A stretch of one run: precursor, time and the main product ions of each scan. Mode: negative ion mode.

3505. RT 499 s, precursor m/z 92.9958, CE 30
           MZ rel. int. (%)
===========================
      65.0144            44
      73.3412            13
      92.9959           100

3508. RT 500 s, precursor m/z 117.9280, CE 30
           MZ rel. int. (%)
===========================
      72.0092             7
      74.0245            17
      86.8818             3
     100.9253            30
     117.9278           100

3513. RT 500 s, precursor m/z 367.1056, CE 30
           MZ rel. int. (%)
===========================
      56.9206             2
     187.0418             7
     205.0518             6
     213.0818             3
     275.9972             3
     367.1056           100

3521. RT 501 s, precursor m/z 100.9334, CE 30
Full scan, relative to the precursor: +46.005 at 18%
           MZ rel. int. (%)
===========================
      72.5577             8
      84.3547             8
      85.6157             9
     100.9333           100

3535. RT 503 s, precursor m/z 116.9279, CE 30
           MZ rel. int. (%)
===========================
      99.9259            25
     100.9259             1
     116.9279           100

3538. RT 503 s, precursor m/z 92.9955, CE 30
           MZ rel. int. (%)
===========================
      58.5894            15
      65.0145            48
      92.9953           100

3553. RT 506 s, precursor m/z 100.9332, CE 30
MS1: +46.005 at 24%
           MZ rel. int. (%)
===========================
      68.3933             8
      80.8501             8
     100.9332           100

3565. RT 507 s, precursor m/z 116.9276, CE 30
           MZ rel. int. (%)
===========================
      74.3626             1
      99.4678             1
      99.9258            25
     110.7800             1
     115.3176             1
     116.9278           100

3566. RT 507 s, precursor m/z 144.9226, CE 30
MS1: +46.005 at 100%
           MZ rel. int. (%)
===========================
      69.5528            68
      70.8216            73
      75.4381            66
      81.2750            70
      95.6058            74
     115.9204           100

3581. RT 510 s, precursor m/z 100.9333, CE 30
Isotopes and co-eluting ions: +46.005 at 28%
           MZ rel. int. (%)
===========================
      58.5364            11
      74.2258            10
      89.7257            11
     100.9332           100

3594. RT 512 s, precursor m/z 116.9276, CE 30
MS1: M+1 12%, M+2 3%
           MZ rel. int. (%)
===========================
      95.9347             1
      99.9259            23
     111.1383             2
     116.9278           100

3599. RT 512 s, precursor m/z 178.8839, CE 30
           MZ rel. int. (%)
===========================
      78.9591           100
      80.9634             8
      87.0087             9
      92.9960             4
     121.9641             3
     129.9220             3
     161.0452             8

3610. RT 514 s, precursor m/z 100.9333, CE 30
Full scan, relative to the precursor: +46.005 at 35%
           MZ rel. int. (%)
===========================
      60.4293            24
      67.9835            23
     100.9333           100

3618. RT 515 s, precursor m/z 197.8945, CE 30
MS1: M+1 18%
           MZ rel. int. (%)
===========================
      67.9746             5
      78.9591            16
     173.1828             5
     197.8947           100

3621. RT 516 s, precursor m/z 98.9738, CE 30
           MZ rel. int. (%)
===========================
      61.0171             3
      78.9588            43
      80.9631           100
      98.9738            14

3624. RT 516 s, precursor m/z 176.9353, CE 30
           MZ rel. int. (%)
===========================
      78.9589           100
     158.9247            29
     176.9354            18

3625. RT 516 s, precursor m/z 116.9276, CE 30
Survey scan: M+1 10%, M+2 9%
           MZ rel. int. (%)
===========================
      58.2114             2
      83.8450             2
      90.1957             2
      99.9258            27
     103.5716             2
     116.9279           100

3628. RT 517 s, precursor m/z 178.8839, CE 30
           MZ rel. int. (%)
===========================
      78.0020             2
      78.9590           100
      80.9632            10
      87.0086             6
      90.9585             2
      92.9956             4
     113.0393             2
     148.0698             3
     160.9293             5
     161.0444             4
     178.8825             5

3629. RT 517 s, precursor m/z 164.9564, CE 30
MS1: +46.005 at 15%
           MZ rel. int. (%)
===========================
      50.2408             5
      73.2037             5
      78.9589            38
      96.9697           100
     118.3516             6
     136.9326             6

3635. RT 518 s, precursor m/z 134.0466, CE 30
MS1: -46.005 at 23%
           MZ rel. int. (%)
===========================
      61.8439             7
      65.7154             7
      92.0254             8
      96.6368             7
     107.0356            31
     134.0463           100

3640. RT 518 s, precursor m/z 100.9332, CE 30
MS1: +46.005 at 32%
           MZ rel. int. (%)
===========================
      68.0857            18
      88.0112            20
     100.9333           100

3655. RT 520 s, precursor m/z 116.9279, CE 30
           MZ rel. int. (%)
===========================
      69.0731             1
      99.9257            24
      99.9964             1
     116.9279           100

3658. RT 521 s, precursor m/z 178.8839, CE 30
           MZ rel. int. (%)
===========================
      73.0894             3
      78.9591           100
      80.9633             3
      87.0087             5
      92.9963             3
     110.8681             3
     158.9873             3
     161.0457             5

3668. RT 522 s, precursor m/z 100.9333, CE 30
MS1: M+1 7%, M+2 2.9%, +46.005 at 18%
           MZ rel. int. (%)
===========================
      53.0499            10
      53.0533            10
      64.0335            12
     100.9332           100

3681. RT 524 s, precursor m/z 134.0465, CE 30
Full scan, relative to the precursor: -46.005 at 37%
           MZ rel. int. (%)
===========================
      61.1304             5
      68.3684             5
      73.4540             5
      73.5927             5
      92.0258             6
     107.0356            33
     111.7241             7
     134.0464           100

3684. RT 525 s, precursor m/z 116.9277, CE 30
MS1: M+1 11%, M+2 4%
           MZ rel. int. (%)
===========================
      61.8488             1
      99.9258            28
     116.9278           100

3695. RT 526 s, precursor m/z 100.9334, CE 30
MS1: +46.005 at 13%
           MZ rel. int. (%)
===========================
      80.1376             8
     100.9333           100

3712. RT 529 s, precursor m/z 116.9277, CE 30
           MZ rel. int. (%)
===========================
      73.0296             1
      96.7281             1
      99.9259            27
     116.9279           100

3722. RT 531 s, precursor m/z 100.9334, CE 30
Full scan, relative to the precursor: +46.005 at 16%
           MZ rel. int. (%)
===========================
      57.3707             7
      63.5345             8
      89.3443             7
     100.9334           100

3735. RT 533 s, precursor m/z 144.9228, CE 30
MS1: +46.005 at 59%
           MZ rel. int. (%)
===========================
      68.6533            85
     104.9959           100

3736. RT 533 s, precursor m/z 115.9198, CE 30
           MZ rel. int. (%)
===========================
      83.0365            20
      89.0147            47
      99.9258           100
     115.9195            22

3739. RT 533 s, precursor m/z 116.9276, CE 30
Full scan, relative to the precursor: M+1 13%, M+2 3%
           MZ rel. int. (%)
===========================
      50.4588             1
      79.3294             1
      95.3195             1
      99.9257            24
     112.8215             1
     116.9277           100

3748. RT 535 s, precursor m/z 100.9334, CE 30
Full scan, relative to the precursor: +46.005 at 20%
           MZ rel. int. (%)
===========================
      82.0956             9
      95.0877            10
     100.9331           100

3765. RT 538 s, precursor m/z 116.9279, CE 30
           MZ rel. int. (%)
===========================
      60.0591             1
      83.0250             1
      99.9259            27
     116.9279           100

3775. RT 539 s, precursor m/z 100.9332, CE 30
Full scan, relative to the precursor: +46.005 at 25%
           MZ rel. int. (%)
===========================
      53.4246            11
      65.2060            14
      65.2285            13
     100.9333           100

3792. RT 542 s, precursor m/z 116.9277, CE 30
           MZ rel. int. (%)
===========================
      51.1265             1
      66.2820             1
      66.4171             1
      69.1475             1
      70.6925             1
      73.0296             2
      73.4601             1
      99.9258            27
     116.9277           100

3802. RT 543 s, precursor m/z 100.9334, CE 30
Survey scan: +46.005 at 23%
           MZ rel. int. (%)
===========================
      50.1517            13
      60.3046            14
      62.6233            12
      87.2536            12
      93.1186            12
     100.9330           100

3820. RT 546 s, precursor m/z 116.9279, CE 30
           MZ rel. int. (%)
===========================
      99.9256            28
     116.9276           100

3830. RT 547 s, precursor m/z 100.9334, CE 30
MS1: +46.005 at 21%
           MZ rel. int. (%)
===========================
      53.4362            11
      60.3781            14
     100.9333           100

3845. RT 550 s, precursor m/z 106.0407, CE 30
           MZ rel. int. (%)
===========================
      50.2649            32
      55.2976            30
      65.0145           100
      81.3937            32
     106.0406            83

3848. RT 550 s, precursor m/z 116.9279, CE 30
           MZ rel. int. (%)
===========================
      73.1358             1
      78.2778             1
      80.8714             1
      99.9258            23
     107.5742             1
     116.9277           100

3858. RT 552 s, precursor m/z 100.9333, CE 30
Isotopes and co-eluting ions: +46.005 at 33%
           MZ rel. int. (%)
===========================
      99.0908            12
     100.9334           100

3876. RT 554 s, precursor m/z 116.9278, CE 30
           MZ rel. int. (%)
===========================
      56.8198             1
      59.4197             1
      63.2582             1
      80.8211             1
      99.9258            25
     110.7298             1
     116.9279           100

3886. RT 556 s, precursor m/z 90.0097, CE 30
           MZ rel. int. (%)
===========================
      71.5096             4
      78.5077             4
      90.0098           100

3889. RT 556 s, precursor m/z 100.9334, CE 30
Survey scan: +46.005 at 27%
           MZ rel. int. (%)
===========================
      62.2835            12
      63.9297            10
      92.7101            11
      94.1552            11
      95.3215            11
     100.9333           100

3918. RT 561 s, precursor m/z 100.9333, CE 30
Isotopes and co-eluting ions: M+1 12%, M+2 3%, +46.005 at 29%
           MZ rel. int. (%)
===========================
      83.5401            14
     100.9335           100

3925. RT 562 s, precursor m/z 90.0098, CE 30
           MZ rel. int. (%)
===========================
      65.4858             4
      90.0098           100

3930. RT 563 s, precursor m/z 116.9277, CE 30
           MZ rel. int. (%)
===========================
      73.0294             1
      99.9257            22
     100.9255             1
     116.9278           100

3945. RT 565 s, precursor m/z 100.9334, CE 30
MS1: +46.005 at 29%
           MZ rel. int. (%)
===========================
      68.9392            15
     100.9333           100

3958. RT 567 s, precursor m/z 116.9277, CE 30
           MZ rel. int. (%)
===========================
      73.0296             2
      99.9258            27
     116.9278           100

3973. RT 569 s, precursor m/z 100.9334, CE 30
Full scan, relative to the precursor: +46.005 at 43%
           MZ rel. int. (%)
===========================
      54.4655            14
      75.4543            15
      76.8889            15
      91.2569            15
     100.9334           100

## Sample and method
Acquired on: Thermo Q Exactive HF hybrid Orbitrap
Run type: pooled QC
Sample: chromatography: HILIC; XBridge BEH Amide (100 x 2.1mm,2.5um); material: HEK cells
Dataset: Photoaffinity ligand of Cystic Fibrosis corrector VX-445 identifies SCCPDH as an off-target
